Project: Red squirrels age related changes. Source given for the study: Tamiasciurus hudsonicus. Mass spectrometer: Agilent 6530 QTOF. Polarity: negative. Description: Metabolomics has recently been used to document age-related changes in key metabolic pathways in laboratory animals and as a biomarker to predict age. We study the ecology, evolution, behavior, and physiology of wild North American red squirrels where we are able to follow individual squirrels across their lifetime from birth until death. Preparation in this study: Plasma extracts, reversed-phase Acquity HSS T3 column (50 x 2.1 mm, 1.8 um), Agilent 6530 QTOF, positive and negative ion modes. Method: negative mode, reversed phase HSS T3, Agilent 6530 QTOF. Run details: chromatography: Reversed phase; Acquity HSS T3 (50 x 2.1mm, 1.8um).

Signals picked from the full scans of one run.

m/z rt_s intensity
912.648 1565 2.4e3
887.572 1565 1.4e3
677.493 1566 3.9e3
979.631 1566 1.9e3
892.642 1566 2.9e3
842.629 1566 2.1e3
164.923 1566 1.8e3
289.919 1566 1.7e3
687.522 1566 1.4e3
174.880 1566 1.4e3
207.923 1567 2.7e3
896.643 1567 1.9e3
828.657 1567 6.0e3
818.630 1568 7.9e3
914.604 1568 6.4e3
205.840 1568 1.9e3
303.899 1570 1.6e3
255.232 1570 1.5e3
465.305 1570 4.4e3
207.837 1570 1.9e3
509.330 1571 2.6e3
663.521 1572 5.0e3
155.866 1573 2.6e3
969.608 1574 1.6e3
911.647 1575 6.9e3
979.634 1575 2.9e3
835.631 1575 2.3e3
929.605 1575 2.6e3
922.660 1575 2.0e3
854.672 1576 7.6e3
940.618 1576 6.6e3
901.612 1576 2.8e3
778.574 1576 1.7e3
969.602 1576 1.7e3
833.630 1576 4.7e3
728.560 1577 2.9e3
724.520 1577 2.9e3
638.574 1577 1.7e3
192.928 1577 1.6e3
628.544 1577 3.3e3
